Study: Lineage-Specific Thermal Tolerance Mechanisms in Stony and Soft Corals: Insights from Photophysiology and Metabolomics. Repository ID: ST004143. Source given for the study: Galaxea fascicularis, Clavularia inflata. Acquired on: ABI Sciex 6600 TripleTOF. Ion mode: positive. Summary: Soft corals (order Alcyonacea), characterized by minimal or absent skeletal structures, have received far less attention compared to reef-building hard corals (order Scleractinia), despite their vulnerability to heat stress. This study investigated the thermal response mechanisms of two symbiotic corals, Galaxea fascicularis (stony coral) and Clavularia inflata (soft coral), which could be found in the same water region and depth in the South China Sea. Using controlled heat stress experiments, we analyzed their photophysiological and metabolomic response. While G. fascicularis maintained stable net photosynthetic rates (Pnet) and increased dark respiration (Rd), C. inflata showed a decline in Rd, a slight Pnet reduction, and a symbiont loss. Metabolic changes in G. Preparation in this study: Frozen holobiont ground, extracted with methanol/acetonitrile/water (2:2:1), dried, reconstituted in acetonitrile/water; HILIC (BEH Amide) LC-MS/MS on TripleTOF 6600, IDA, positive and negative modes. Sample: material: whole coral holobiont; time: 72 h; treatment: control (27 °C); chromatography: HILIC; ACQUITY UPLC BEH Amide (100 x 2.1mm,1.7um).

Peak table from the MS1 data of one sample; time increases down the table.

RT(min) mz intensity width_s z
4.57 307.012 1.0e6 19 -
4.58 284.046 6.2e6 21 -
4.58 104.102 5.9e6 6 -
4.58 323.040 4.4e6 20 -
4.58 247.202 3.7e6 7 -
4.58 300.024 3.5e6 23 -
4.58 223.041 3.4e6 31 1
4.58 322.990 3.0e6 28 1
4.58 398.977 2.7e6 19 1
4.58 176.092 1.8e6 5 -
4.58 274.975 1.7e6 24 -
4.58 292.048 1.3e6 5 -
4.58 267.049 1.3e6 23 -
4.58 224.025 1.1e6 22 -
4.58 340.004 1.0e6 10 -
4.59 307.062 5.5e6 22 1
4.59 143.036 5.0e6 63 -
4.59 256.965 3.4e6 22 1
4.59 197.992 3.2e6 42 -
4.59 440.003 2.0e6 24 -
4.59 258.998 2.0e6 23 1
4.59 286.044 1.7e6 20 -
4.59 266.053 1.5e6 24 -
4.59 382.015 1.4e6 24 -
4.59 184.045 1.3e6 17 -
4.59 185.021 1.2e6 25 -
4.59 401.009 1.2e6 13 -
4.59 348.039 1.0e6 21 -
4.59 268.033 1.0e6 20 -
4.61 167.048 1.5e7 78 1
4.61 99.055 4.2e6 5 -
4.61 414.954 1.1e6 23 -
4.62 281.030 2.6e6 26 -
4.62 285.048 1.9e6 20 -
4.62 338.968 1.5e6 28 -
4.62 255.980 1.4e6 25 -
4.62 239.019 1.3e6 27 -
4.63 121.032 1.2e7 2 1
4.63 83.060 3.3e6 6 -
4.63 143.995 2.0e6 25 -
4.63 283.000 1.4e6 23 -
4.63 101.009 1.1e6 28 -
4.64 116.986 1.9e6 26 -
4.64 244.033 1.1e6 22 -
4.64 82.998 1.0e6 15 -
4.65 126.022 5.8e6 17 -
4.65 240.003 5.4e6 25 1
4.65 200.026 2.0e6 46 -
4.65 86.097 1.4e6 14 -
4.65 267.037 1.1e6 23 -
4.66 179.005 1.2e7 4 1
4.66 104.111 9.5e6 7 -
4.66 242.087 3.7e6 3 1
4.66 258.065 3.4e6 3 1
4.66 263.196 2.6e6 3 -
4.66 160.088 2.6e6 5 -
4.66 283.114 1.2e6 3 -
4.66 260.098 1.0e6 3 -
4.67 182.079 4.8e6 4 1
4.67 142.086 3.5e6 4 -
4.67 162.101 1.6e6 4 -
4.69 272.197 4.1e6 3 -
4.69 98.096 1.7e6 5 -
4.74 104.103 5.4e6 4 -
4.74 115.087 4.8e6 3 -
4.74 148.097 3.8e6 7 -
4.75 405.150 1.7e6 5 -
4.76 126.077 4.2e6 12 -
4.77 177.066 1.3e6 7 -
4.77 272.164 1.1e6 5 -
4.78 221.124 2.7e6 4 -
4.78 125.071 1.6e6 11 -
4.78 192.123 1.3e6 7 -
4.78 144.066 1.1e6 7 -
4.79 115.087 7.2e6 4 1
4.79 83.060 5.5e6 9 -
4.79 204.123 3.7e6 3 -
4.80 156.032 1.8e6 3 -
4.80 169.061 1.0e6 3 -
4.81 219.145 4.6e6 3 -
4.81 398.374 1.8e6 11 -
4.81 393.297 1.5e6 3 -
4.81 396.358 9.9e5 2 -
4.83 155.129 2.3e6 5 -
4.83 201.123 1.9e6 3 -
4.83 400.076 1.4e6 3 -
4.84 190.107 3.3e6 3 -
4.85 516.223 3.6e6 4 -
4.86 183.082 9.6e6 14 -
4.86 413.176 3.1e6 5 -
4.86 402.260 2.7e6 3 -
4.86 200.051 2.1e6 9 -
4.87 417.705 5.1e6 4 2
4.87 659.346 3.2e6 5 -
4.87 182.074 1.7e6 15 -
4.87 656.339 1.6e6 3 -
4.87 79.796 1.4e6 3 -
4.88 102.055 1.0e7 10 -
4.88 299.091 3.6e6 7 -
4.88 251.625 3.5e6 3 -
4.88 568.805 3.2e6 3 -
4.88 576.794 3.0e6 5 -
4.89 417.154 7.8e6 7 -
4.89 283.114 6.2e6 7 -
4.89 260.098 5.3e6 7 -
4.89 497.249 5.2e6 4 2
4.89 489.260 3.9e6 5 -
4.89 142.086 3.3e6 11 -
4.89 79.797 2.1e6 3 -
4.89 86.060 1.5e6 6 -
4.90 258.065 1.4e7 7 1
4.90 333.202 1.0e7 5 -
4.90 409.716 7.8e6 5 2
4.91 357.142 8.2e6 11 -
4.91 560.266 5.0e6 5 -
4.91 264.200 3.9e6 7 -
4.91 112.076 2.3e6 27 -
4.91 182.074 2.0e6 7 -
4.91 96.081 2.0e6 9 -
4.93 160.080 6.2e6 9 -
4.93 355.183 2.9e6 7 -
4.93 160.143 2.8e6 7 -
4.93 303.191 2.5e6 12 -
4.94 343.174 4.4e6 11 -
4.94 160.065 3.1e6 8 -
4.94 158.081 2.3e6 17 -
4.94 141.005 1.0e6 4 -
4.95 159.992 2.8e6 11 -
4.95 155.129 2.2e6 6 -
4.96 100.076 9.2e6 9 -
4.96 160.121 3.9e6 7 -
4.96 160.129 2.8e6 6 -
4.97 196.133 2.2e6 5 -
4.98 141.005 1.1e6 11 -
4.98 138.103 1.0e6 14 -
4.99 156.113 8.5e6 5 -
4.99 174.136 3.4e6 5 -
4.99 111.092 3.0e6 3 -
4.99 161.110 1.9e6 5 -
5.00 113.107 2.1e6 5 -
5.00 250.054 1.6e6 8 -
5.00 343.147 1.5e6 4 -
5.00 112.087 1.4e6 9 -
5.00 214.109 1.1e6 8 -
5.01 115.087 1.4e7 10 -
5.01 228.072 4.4e6 6 -
5.01 244.049 3.1e6 6 -
5.01 190.108 2.0e6 11 -
5.01 269.098 1.3e6 7 -
5.03 128.071 7.1e6 9 -
5.03 172.097 2.7e6 3 -
5.03 150.102 1.3e6 7 -
5.03 212.128 1.1e6 8 -
5.03 168.063 1.1e6 5 -
5.04 85.028 9.5e6 2 -
5.04 318.116 7.8e6 3 -
5.04 665.267 5.7e6 6 -
5.04 679.282 4.9e6 3 -
5.04 410.276 4.0e6 3 -
5.04 147.078 3.1e6 7 -
5.04 205.120 2.6e6 3 -
5.04 242.069 2.3e6 3 -
5.04 554.234 1.5e6 10 -
5.04 285.076 1.1e6 4 -
5.05 144.102 1.5e7 13 1
5.05 277.089 1.0e7 3 -
5.05 361.161 3.7e6 4 -
5.05 145.049 3.2e6 3 -
5.05 402.260 2.6e6 4 -
5.05 153.102 1.0e6 9 -
5.06 146.075 3.4e6 9 -
5.06 325.131 3.2e6 7 -
5.06 472.254 2.2e6 3 -
5.06 202.108 1.4e6 7 -
5.06 189.113 1.4e6 3 -
5.06 200.032 1.3e6 8 -
5.06 152.082 1.1e6 9 -
5.06 146.980 1.1e6 9 -
5.06 201.088 1.1e6 7 -
5.07 244.167 6.3e6 4 -
5.07 125.082 3.4e6 18 -
5.07 398.374 2.7e6 7 -
5.07 192.079 2.7e6 5 -
5.07 95.060 2.7e6 9 -
5.07 273.144 2.4e6 3 -
5.07 247.004 1.1e6 5 -
5.07 504.153 1.0e6 5 -
5.08 126.077 6.2e6 8 -
5.08 274.103 5.7e6 7 -
5.08 162.084 2.1e6 4 -
5.08 423.307 2.0e6 9 -
5.08 137.082 1.7e6 40 -
5.08 127.073 1.2e6 12 -
5.09 130.086 3.4e6 5 -
5.09 180.077 3.4e6 4 -
5.09 187.108 1.2e6 5 -
5.10 101.071 4.6e6 11 -
5.10 276.155 2.9e6 5 -
5.10 220.129 2.3e6 6 -
5.10 100.087 1.8e6 7 -
5.10 146.093 1.6e6 9 -
5.10 115.050 1.5e6 8 -
5.10 126.066 1.1e6 6 -
5.11 88.076 1.3e7 3 -
5.11 228.145 7.1e6 4 -
5.11 96.056 4.2e6 31 -
5.11 203.103 2.4e6 7 -
5.11 214.144 2.3e6 3 -
5.11 188.093 1.6e6 9 -
5.11 163.073 1.5e6 7 -
5.11 114.066 1.4e6 41 -
5.11 142.098 1.2e6 3 -
5.11 186.077 1.2e6 5 -
5.11 178.108 1.1e6 5 -
5.11 73.076 1.0e6 11 -
5.11 199.098 1.0e6 7 -
5.12 301.139 6.3e6 3 -
5.12 204.105 3.6e6 3 -
5.12 136.087 2.4e6 9 -
5.12 206.138 2.1e6 3 -
5.12 177.066 1.8e6 9 -
5.12 175.098 1.8e6 13 -
5.14 99.055 5.3e6 22 -
5.14 71.060 2.1e6 3 -
5.14 322.990 1.8e6 12 -
5.14 96.044 1.3e6 46 -
5.16 104.071 1.0e7 5 -
5.16 193.020 3.4e6 5 -
5.16 101.095 1.6e6 5 -
5.16 123.092 1.4e6 30 -
5.17 87.044 1.2e7 5 -
5.17 86.060 8.7e6 4 -
5.17 71.061 3.6e6 4 -
5.17 333.213 3.0e6 3 -
5.17 160.046 1.4e6 12 -
5.18 156.113 6.2e6 5 -
5.18 88.087 4.2e6 5 -
5.19 127.061 1.2e6 6 -
5.20 245.149 4.8e6 8 -
5.20 228.145 1.7e6 5 -
5.20 138.066 1.7e6 9 -
5.20 285.144 1.2e6 5 -
5.21 289.139 5.6e6 5 -
5.21 196.133 4.7e6 4 -
5.21 162.067 3.4e6 3 -
5.21 220.129 1.6e6 8 -
5.21 136.062 1.1e6 30 -
5.22 114.091 1.1e7 4 1
5.22 126.077 7.8e6 5 -
5.22 115.087 3.5e6 6 -
5.22 203.103 2.0e6 24 -
5.22 190.144 1.5e6 3 -
5.22 150.103 1.4e6 2 -
5.22 240.159 1.2e6 4 -
5.22 81.045 1.1e6 15 -
5.23 98.071 7.3e6 26 -
5.23 97.076 5.2e6 32 -
5.23 124.087 4.2e6 72 -
5.23 116.071 4.2e6 7 -
5.23 111.055 2.8e6 27 -
5.23 177.066 2.1e6 7 -
5.23 102.055 1.9e6 6 -
5.23 160.082 1.7e6 3 -
5.23 127.087 1.2e6 38 -
5.23 172.133 1.1e6 4 -
5.25 212.128 9.7e6 4 1
5.25 144.066 4.3e6 6 -
5.25 161.094 4.3e6 4 -
5.25 112.062 3.2e6 14 -
5.25 165.058 2.1e6 3 -
5.25 206.113 1.7e6 5 -
5.25 85.076 1.6e6 45 -
5.25 170.118 1.2e6 3 -
5.25 112.051 1.2e6 28 -
5.25 168.077 1.0e6 3 -
5.26 126.077 9.0e6 12 -
5.26 178.107 5.6e6 3 -
5.26 125.082 4.0e6 5 -
5.26 120.102 3.7e6 11 -
5.26 163.073 2.2e6 9 -
5.26 112.087 2.1e6 36 -
5.26 117.066 1.7e6 7 -
5.26 126.066 1.4e6 11 -
5.26 247.004 1.4e6 6 -
5.26 116.082 1.3e6 5 -
5.26 160.111 1.2e6 5 -
5.26 115.050 1.2e6 3 -
5.26 173.092 1.1e6 3 -
5.27 160.104 5.6e6 7 -
5.27 200.128 5.4e6 5 -
5.27 239.139 4.7e6 4 -
5.27 84.056 4.0e6 19 -
5.27 256.154 2.7e6 3 -
5.27 161.082 2.6e6 44 -
5.27 285.192 2.4e6 6 -
5.27 393.297 2.3e6 7 -
5.27 192.102 2.1e6 6 -
5.27 85.051 1.4e6 5 -
5.27 140.093 1.3e6 35 -
5.27 259.165 1.3e6 3 -
5.27 165.114 1.1e6 34 -
5.27 146.980 1.0e6 5 -
5.27 158.071 1.0e6 4 -
5.28 163.110 7.0e6 3 -
5.28 225.123 3.6e6 3 -
5.29 216.098 1.2e7 4 -
5.29 186.089 1.1e7 4 -
5.29 102.091 8.5e6 5 -
5.29 154.074 3.7e6 4 -
5.29 109.076 2.7e6 25 -
5.29 218.150 2.1e6 4 -
5.29 141.102 1.8e6 4 -
5.29 397.161 1.6e6 11 -
5.29 182.117 1.5e6 7 -
5.30 224.059 5.7e6 3 -
5.30 97.040 1.4e6 7 -
5.30 140.082 1.3e6 12 -
5.30 138.103 1.3e6 7 -
5.30 139.098 1.2e6 7 -
5.31 481.314 1.4e6 6 -
5.31 73.076 1.2e6 16 -
5.31 312.112 1.2e6 3 -
5.31 155.082 1.1e6 9 -
5.32 164.128 5.9e6 23 -
5.32 341.168 5.0e6 11 -
5.32 184.095 3.7e6 5 -
5.32 148.097 2.6e6 5 -
5.32 230.069 1.2e6 10 -
5.33 98.097 1.5e7 3 1
5.33 498.179 1.2e7 3 1
5.33 474.176 9.2e6 3 1
5.33 625.242 8.0e6 4 1
5.33 147.078 7.0e6 9 -
5.33 480.181 6.7e6 3 -
5.33 502.150 5.7e6 4 1
5.33 329.102 5.5e6 5 -
5.33 647.225 4.9e6 3 1
5.33 198.053 4.8e6 6 -
5.33 230.082 3.9e6 3 -
5.33 496.144 3.6e6 3 1
5.33 351.101 3.5e6 4 -
5.33 198.112 3.3e6 4 -
5.33 663.200 2.7e6 3 1
5.33 329.119 2.6e6 5 -
5.33 481.170 2.0e6 3 -
5.33 482.166 1.8e6 2 -
5.33 409.014 1.7e6 4 -
5.33 208.100 1.4e6 3 -
5.33 499.153 1.2e6 4 -
5.33 329.058 1.2e6 3 -
5.33 438.128 1.1e6 3 -
5.33 101.073 1.1e6 7 -
5.33 512.123 1.0e6 3 -
5.34 168.063 1.1e7 10 -
5.34 303.155 8.9e6 3 -
5.34 190.045 6.5e6 7 -
5.34 351.083 4.5e6 5 -
5.34 641.219 3.6e6 3 -
5.34 480.166 3.5e6 3 -
5.34 233.113 3.4e6 5 -
5.34 72.081 3.0e6 12 -
5.34 183.149 2.7e6 4 -
5.34 183.113 2.4e6 5 -
5.34 80.050 2.2e6 17 -
5.34 422.151 1.6e6 3 -
5.34 518.140 1.3e6 5 -
5.34 177.114 1.1e6 38 -
5.34 430.149 1.1e6 3 -
5.34 94.065 1.0e6 17 -
5.36 540.219 6.2e6 7 1
5.36 679.283 5.1e6 6 1
5.36 665.267 5.0e6 7 1
5.36 244.049 4.4e6 7 -
5.36 415.171 3.7e6 7 -
5.36 554.235 3.5e6 3 -
5.36 98.060 3.2e6 19 -
5.36 549.220 3.1e6 4 -
5.36 423.138 2.9e6 4 -
5.36 437.153 2.4e6 3 -
5.36 429.187 2.4e6 3 -
5.36 219.098 2.3e6 13 -
5.36 220.061 2.1e6 3 -
5.36 301.139 1.7e6 4 -
5.36 383.145 1.6e6 4 -
5.36 609.164 1.5e6 7 -
5.36 142.086 1.5e6 7 -
5.36 159.121 1.1e6 5 -
5.36 150.103 1.1e6 7 -
5.36 548.185 1.0e6 3 -
5.37 146.093 2.2e6 8 -
5.37 96.081 1.5e6 13 -
5.37 84.044 1.3e6 5 -
5.37 170.117 1.1e6 5 -
5.38 114.091 9.2e6 9 -
5.38 132.077 9.1e6 3 -
5.38 165.077 1.1e6 17 -
5.38 115.050 1.0e6 9 -
5.39 101.079 1.5e7 4 -
5.39 196.133 9.1e6 5 1
5.39 171.063 1.2e6 3 -
